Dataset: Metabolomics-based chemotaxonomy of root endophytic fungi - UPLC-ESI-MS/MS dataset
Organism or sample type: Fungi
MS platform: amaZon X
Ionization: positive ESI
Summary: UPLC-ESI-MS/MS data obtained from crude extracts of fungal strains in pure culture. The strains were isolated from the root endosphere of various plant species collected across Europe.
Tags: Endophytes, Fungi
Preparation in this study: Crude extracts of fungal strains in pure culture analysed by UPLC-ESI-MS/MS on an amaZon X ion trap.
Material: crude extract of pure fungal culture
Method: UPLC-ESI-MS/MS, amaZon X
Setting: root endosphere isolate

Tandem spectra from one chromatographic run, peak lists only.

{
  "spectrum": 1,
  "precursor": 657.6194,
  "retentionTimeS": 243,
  "mz": [414.9887, 415.9994, 503.9594, 621.0711, 638.1402, 639.0678, 639.1953, 640.0752],
  "intensity": [1.00, 0.21, 0.02, 0.03, 0.03, 0.16, 0.02, 0.06]
}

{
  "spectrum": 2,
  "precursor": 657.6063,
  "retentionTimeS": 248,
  "mz": [189.1168, 291.1469, 309.9068, 311.9488, 328.9510, 335.8757, 415.0154, 415.9161, 416.9592, 444.9283, 456.8605, 459.9378, 461.9904, 485.9305, 486.0833, 486.8880, 487.8445, 496.8803, 499.0666, 502.0417, 503.9202, 621.0251, 621.1957, 622.1714, 638.1757, 639.1488, 640.2372, 641.1586],
  "intensity": [0.06, 0.06, 0.47, 0.26, 0.06, 0.08, 0.64, 0.08, 0.07, 0.11, 0.07, 0.18, 0.09, 0.13, 0.09, 0.22, 0.07, 0.08, 0.23, 0.07, 0.11, 0.71, 0.10, 0.25, 0.14, 1.00, 0.45, 0.09]
}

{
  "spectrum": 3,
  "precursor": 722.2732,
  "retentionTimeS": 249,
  "mz": [361.9592, 414.0101, 414.2466, 529.9904, 551.8342, 558.2772, 559.2091, 574.3032, 575.2350, 576.2757, 577.2853, 586.8031, 592.0855, 627.9908, 661.8532, 676.0850, 685.0085, 688.0880, 703.2418, 704.3987, 704.6794, 705.4069, 706.3781, 720.1636, 720.3391],
  "intensity": [0.04, 0.04, 0.02, 0.02, 0.03, 0.03, 0.02, 0.03, 0.07, 0.17, 0.02, 0.02, 0.02, 0.02, 0.05, 0.02, 0.04, 0.03, 0.02, 1.00, 0.05, 0.55, 0.19, 0.03, 0.05]
}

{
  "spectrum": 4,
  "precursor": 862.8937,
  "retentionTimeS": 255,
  "mz": [372.0852, 390.0577, 408.0978, 409.0810, 410.0258, 512.0219, 699.2115, 700.4255, 716.4345, 717.2836, 717.5424, 718.4059, 719.0530, 719.3072, 778.2418, 780.1154, 799.0533, 811.1789, 815.8032, 821.3659, 825.0894, 826.1806, 827.2793, 843.8362, 844.4256, 845.2313, 846.2084, 853.4594],
  "intensity": [0.15, 0.11, 0.68, 0.39, 0.26, 0.17, 0.12, 0.12, 1.00, 0.46, 0.14, 0.38, 0.12, 0.18, 0.11, 0.12, 0.12, 0.16, 0.14, 0.16, 0.11, 0.23, 0.20, 0.30, 0.70, 0.33, 0.14, 0.17]
}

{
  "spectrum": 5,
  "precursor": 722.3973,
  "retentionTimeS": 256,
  "mz": [328.8097, 328.9646, 397.1780, 400.1156, 411.8030, 412.7094, 414.0847, 414.9864, 442.7092, 467.9283, 546.8966, 558.4655, 559.2405, 560.1630, 576.2929, 577.1799, 616.1901, 649.9910, 656.8712, 662.1463, 684.7739, 685.1563, 690.4279, 703.0390, 704.3704, 705.3055, 706.3889, 720.4914],
  "intensity": [0.28, 0.19, 0.18, 0.18, 0.34, 0.20, 0.20, 0.56, 0.18, 0.13, 0.23, 0.10, 0.19, 0.41, 0.79, 0.31, 0.19, 0.14, 0.11, 0.12, 0.29, 0.10, 0.15, 0.23, 0.78, 1.00, 0.92, 0.23]
}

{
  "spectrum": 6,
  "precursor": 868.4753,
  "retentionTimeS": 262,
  "mz": [412.1499, 413.1484, 414.1395, 415.1367, 704.4478, 720.4075, 721.2617, 721.4751, 722.3606, 722.7191, 723.3821, 724.3421, 850.4539, 850.5928, 851.5197, 852.4539, 866.4791, 866.7303, 868.4756],
  "intensity": [0.03, 0.02, 0.12, 0.07, 0.02, 0.05, 0.02, 0.03, 0.47, 0.03, 0.24, 0.05, 0.25, 0.03, 0.16, 0.06, 1.00, 0.06, 0.48]
}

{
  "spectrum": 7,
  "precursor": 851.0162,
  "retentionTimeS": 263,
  "mz": [378.1461, 396.1299, 397.1035, 558.2277, 559.2627, 704.4026, 705.3550, 706.3538, 707.3932, 787.0713],
  "intensity": [0.04, 0.32, 0.13, 0.04, 0.05, 1.00, 0.75, 0.21, 0.02, 0.02]
}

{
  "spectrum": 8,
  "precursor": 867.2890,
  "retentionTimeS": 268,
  "mz": [380.1124, 394.1543, 395.1711, 396.1772, 412.1373, 413.1779, 414.1468, 415.1336, 720.4372, 720.6904, 721.3869, 721.7489, 722.3840, 723.3832, 850.5112, 850.8365, 851.4819, 862.5883],
  "intensity": [0.04, 0.04, 0.04, 0.04, 0.41, 0.16, 0.13, 0.03, 0.73, 0.04, 0.72, 0.02, 0.68, 0.22, 1.00, 0.03, 0.44, 0.04]
}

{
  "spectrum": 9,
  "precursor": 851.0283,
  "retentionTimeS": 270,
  "mz": [359.8655, 396.0908, 396.3124, 397.1116, 412.9475, 414.9901, 416.0002, 425.9819, 456.5532, 456.9241, 457.1202, 457.9325, 458.9357, 560.6159, 614.1469, 690.3946, 702.3815, 704.3497, 704.7072, 705.3594, 706.3373, 706.5761, 707.2128, 767.2099, 815.2120, 822.3223, 834.5531, 848.4570],
  "intensity": [0.02, 0.08, 0.04, 0.07, 0.04, 1.00, 0.30, 0.03, 0.03, 0.08, 0.04, 0.07, 0.09, 0.07, 0.05, 0.03, 0.04, 0.53, 0.05, 0.40, 0.12, 0.07, 0.07, 0.02, 0.03, 0.13, 0.03, 0.04]
}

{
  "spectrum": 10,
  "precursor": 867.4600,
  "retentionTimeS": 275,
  "mz": [396.2517, 398.1431, 412.1836, 414.1588, 415.1692, 576.3434, 577.2584, 720.4885, 721.4328, 722.3794, 722.6006, 723.3646, 724.3896, 848.4668, 850.5016, 851.4691],
  "intensity": [0.02, 0.02, 0.03, 0.27, 0.07, 0.03, 0.02, 0.04, 0.06, 1.00, 0.06, 0.44, 0.06, 0.03, 0.09, 0.08]
}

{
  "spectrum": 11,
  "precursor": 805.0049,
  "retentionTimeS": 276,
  "mz": [317.0230, 371.9283, 410.9280, 412.9824, 413.9920, 414.9637, 415.9871],
  "intensity": [0.02, 0.03, 0.02, 0.86, 0.15, 1.00, 0.18]
}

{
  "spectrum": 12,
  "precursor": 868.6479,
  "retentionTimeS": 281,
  "mz": [378.1674, 379.1142, 394.1667, 396.1238, 397.1629, 398.1763, 399.1451, 412.1602, 413.1182, 414.1329, 415.1469, 704.3644, 705.3602, 706.4258, 720.4088, 721.3684, 722.4058, 723.4038, 724.3787, 725.3076, 850.4790, 850.7830, 851.4656, 852.4454, 864.4927, 865.4626, 866.4816],
  "intensity": [0.23, 0.04, 0.07, 0.08, 0.03, 0.06, 0.02, 0.08, 0.03, 0.20, 0.06, 0.04, 0.02, 0.03, 0.05, 0.04, 0.46, 0.30, 0.13, 0.02, 1.00, 0.06, 0.49, 0.15, 0.10, 0.02, 0.65]
}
